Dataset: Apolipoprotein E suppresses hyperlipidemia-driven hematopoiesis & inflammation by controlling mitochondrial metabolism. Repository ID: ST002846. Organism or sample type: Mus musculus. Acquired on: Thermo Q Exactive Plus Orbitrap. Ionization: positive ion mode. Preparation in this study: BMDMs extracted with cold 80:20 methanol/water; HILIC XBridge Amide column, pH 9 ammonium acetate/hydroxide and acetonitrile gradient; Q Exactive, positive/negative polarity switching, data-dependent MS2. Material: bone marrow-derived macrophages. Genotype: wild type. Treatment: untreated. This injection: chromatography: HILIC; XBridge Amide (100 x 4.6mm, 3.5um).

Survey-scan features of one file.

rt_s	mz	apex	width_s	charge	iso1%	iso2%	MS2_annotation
6	74.096	3.4e7	12	-	-	-
8	83.060	1.5e7	5	-	-	-
8	141.139	2.3e6	14	1	8	-
8	167.154	2.0e6	16	1	10	-
11	83.060	1.5e7	7	-	-	-
15	81.045	6.9e6	14	-	-	-
17	83.060	1.5e7	12	-	-	-
27	64.016	1.9e6	10	-	-	-
34	79.990	3.9e6	7	-	-	-
41	81.045	7.0e6	7	-	-	-
42	83.060	1.5e7	34	-	-	-
44	105.042	2.8e6	16	-	-	-
61	83.060	1.5e7	14	-	-	-
61	105.042	2.8e6	19	-	-	-
67	83.060	1.5e7	17	-	-	-
67	81.045	7.0e6	53	-	-	-
67	79.990	4.3e6	41	-	-	-
77	79.990	4.1e6	9	-	-	-
82	79.990	4.0e6	12	-	-	-
82	64.016	2.1e6	9	-	-	-
84	105.042	2.7e6	19	-	-	-
99	105.042	2.8e6	9	-	-	-
110	83.060	1.5e7	35	-	-	-
110	79.990	4.3e6	26	-	-	-
110	132.102	2.5e6	31	-	-	-	C6H14NO2+
111	105.042	2.9e6	16	-	-	-
111	64.016	2.3e6	22	-	-	-
113	81.045	6.7e6	16	-	-	-
115	83.060	1.5e7	12	-	-	-
122	105.042	2.9e6	7	-	-	-
123	81.045	6.8e6	12	-	-	-
129	105.042	2.8e6	14	-	-	-
134	132.102	2.5e6	91	-	-	-	C6H14NO2+
137	81.045	6.6e6	26	-	-	-
142	105.042	3.1e6	29	-	-	-
142	64.016	2.6e6	29	-	-	-
144	83.060	1.5e7	9	-	-	-
144	165.051	2.0e6	9	-	-	-
144	146.165	1.9e6	24	1	7	-	spermidine, C7H19N3 [M+H]+
149	83.060	1.4e7	15	-	-	-
151	81.045	5.8e6	7	-	-	-
151	79.990	4.5e6	14	-	-	-
158	79.990	4.3e6	27	-	-	-
166	492.324	1.9e6	8	1	32	5
171	886.399	2.0e7	10	1	56	17
171	536.166	1.9e7	8	1	47	29
171	680.479	1.0e7	10	1	50	11
171	869.370	6.0e6	8	1	61	17
171	663.453	2.7e6	10	1	45	12
171	610.184	2.6e6	10	1	47	33
171	885.367	2.6e6	10	-	-	-
173	654.332	5.8e7	10	1	36	8
173	886.557	1.4e7	10	1	54	-
173	884.542	1.2e7	10	1	57	-
173	860.542	8.5e6	11	1	53	-
173	888.572	7.3e6	10	1	50	-
173	862.557	6.1e6	11	1	55	-
173	518.369	4.0e6	8	1	33	6
173	637.303	3.9e6	10	1	36	8
173	628.194	3.7e6	10	1	58	41
173	554.176	3.2e6	8	1	52	31
173	72.703	2.4e6	8	-	-	-
173	385.274	2.2e6	13	1	27	-
175	391.284	8.3e6	10	1	26	-
175	838.557	6.9e6	13	1	54	-
175	840.572	4.2e6	13	1	47	-
175	279.178	3.5e6	8	1	20	-
175	814.557	2.1e6	11	1	42	26
175	836.542	2.0e6	13	1	50	-
176	422.290	4.3e6	10	1	24	-
178	549.307	9.7e6	10	1	33	7
180	399.250	1.5e8	8	1	20	3	Tri(butoxyethyl)phosphate, C18H39O7P [M+H]+
180	228.196	9.8e6	8	1	15	-
180	226.180	6.8e6	8	1	15	-
180	244.191	6.6e6	11	1	14	-
180	338.342	6.4e6	8	1	27	-
180	314.269	2.7e6	10	1	18	-
180	323.294	2.6e6	10	1	26	-
180	457.304	2.6e6	10	1	24	-
180	209.154	2.2e6	10	-	-	-
181	414.215	1.5e7	15	1	23	-
181	434.313	1.1e7	11	1	25	-
181	286.238	7.6e6	10	1	19	-
181	789.466	7.4e6	10	1	50	15
181	437.206	5.3e6	11	1	22	-
181	773.492	3.4e6	11	1	51	-
181	364.342	2.7e6	8	1	23	-
181	421.233	2.5e6	10	1	23	-
181	300.253	2.4e6	10	-	-	-
181	283.227	2.2e6	10	-	-	-
181	413.230	2.0e6	10	-	-	-
183	393.286	3.7e8	11	1	23	3
183	376.259	5.1e7	10	1	22	3
183	768.536	3.4e7	8	1	47	12
183	272.222	6.8e6	10	1	15	-
183	350.326	6.8e6	8	1	21	37
183	269.211	6.1e6	8	1	16	-
183	452.394	5.8e6	8	1	26	-
183	255.196	5.4e6	8	1	16	-
183	408.368	4.5e6	10	1	24	-
183	267.172	3.0e6	10	-	-	-
183	401.341	3.0e6	10	1	30	-
183	510.436	2.7e6	8	-	-	-
183	517.350	2.7e6	8	-	-	-
183	466.410	2.4e6	8	1	40	-
183	328.248	2.2e6	10	-	-	-
183	415.282	2.0e6	8	-	-	-
183	751.509	1.9e6	8	-	-	-
185	438.379	1.0e7	10	1	24	-
185	424.363	8.3e6	8	1	27	-
185	394.352	8.0e6	8	1	23	-
185	380.337	7.2e6	8	1	22	-
185	336.311	6.2e6	8	1	17	-
185	496.421	5.8e6	8	1	33	-
185	540.447	4.9e6	8	1	34	-
185	382.316	4.8e6	8	-	-	-
185	503.335	3.9e6	8	1	33	-
185	400.305	3.8e6	8	-	-	-
185	366.321	3.5e6	8	-	-	-
185	258.207	3.5e6	10	1	14	-
185	459.308	3.2e6	8	-	-	-
185	241.180	3.0e6	10	-	-	-
185	322.295	2.8e6	8	-	-	-
185	561.376	2.7e6	7	1	34	-
185	554.462	2.5e6	8	-	-	-
185	295.154	2.4e6	8	-	-	-
185	465.261	2.4e6	8	1	33	-
185	445.293	2.4e6	7	-	-	-
185	443.334	2.4e6	8	-	-	-
185	429.319	2.2e6	8	-	-	-
185	487.360	2.1e6	8	-	-	-
185	393.313	2.1e6	7	1	27	-
185	253.216	2.1e6	8	-	-	-
185	598.488	1.9e6	10	-	-	-
186	324.274	2.9e7	8	1	16	-
186	488.358	1.0e7	8	1	31	-
186	482.405	9.4e6	8	1	26	-
186	468.389	8.7e6	8	1	27	-
186	526.432	8.3e6	8	1	28	-
186	512.416	7.8e6	8	1	27	-
186	444.332	7.1e6	8	1	28	-
186	570.457	5.7e6	8	1	38	-
186	553.314	5.7e6	8	1	27	-
186	345.204	4.8e6	8	-	-	-
186	454.374	4.8e6	8	1	31	-
186	398.241	4.6e6	18	-	-	-
186	547.361	4.6e6	8	1	26	-
186	410.347	4.5e6	8	1	22	-
186	533.346	4.4e6	8	1	30	-
186	591.387	4.2e6	8	1	31	-
186	509.288	4.2e6	8	1	45	-
186	584.473	4.1e6	8	-	-	-
186	329.230	4.0e6	8	-	-	-
186	489.319	3.9e6	8	1	28	-
186	300.217	3.7e6	10	-	-	-
186	628.498	3.6e6	8	1	39	-
186	308.279	2.8e6	10	-	-	-
186	605.402	2.6e6	8	-	-	-
186	320.279	2.5e6	8	-	-	-
186	352.306	2.5e6	8	-	-	-
186	649.427	2.3e6	7	-	-	-
186	672.525	2.3e6	8	1	37	-
186	227.164	2.1e6	10	-	-	-
186	473.345	2.0e6	8	-	-	-
186	339.289	2.0e6	20	-	-	-
188	576.410	1.1e7	8	1	30	-
188	532.385	1.1e7	8	1	32	-
188	307.248	1.1e7	8	1	18	-
188	556.441	6.3e6	8	1	31	-
188	597.340	6.0e6	8	1	37	-
188	600.468	4.9e6	10	1	37	-
188	302.233	4.6e6	11	1	19	-
188	577.371	4.3e6	10	1	27	-
188	498.400	4.3e6	8	1	39	-
188	338.254	4.2e6	13	1	18	-
188	614.483	4.1e6	8	1	32	-
188	621.397	3.6e6	10	-	-	-
188	285.094	3.1e6	11	-	-	-
188	285.206	2.9e6	11	-	-	-
188	635.412	2.8e6	8	1	35	-
188	396.332	2.8e6	8	-	-	-
188	563.355	2.7e6	10	1	28	-
188	519.330	2.6e6	8	-	-	-
188	286.201	2.2e6	11	-	-	-
188	440.358	2.1e6	10	-	-	-
188	679.437	1.9e6	10	1	32	-
189	404.208	8.1e7	10	1	33	5
189	620.436	8.5e6	10	1	35	-
189	641.365	4.9e6	10	1	33	13
189	283.167	4.5e6	8	1	13	-
189	542.426	3.8e6	10	1	29	-
189	644.493	3.3e6	8	1	36	-
189	306.264	2.8e6	8	-	-	-
189	294.227	2.5e6	10	-	-	-
189	409.162	2.3e6	10	1	24	-
189	658.509	2.3e6	10	1	52	-
189	198.185	2.2e6	11	-	-	-
189	665.423	2.0e6	10	-	-	-
189	484.384	1.9e6	10	-	-	-
191	404.218	1.0e8	10	1	27	4
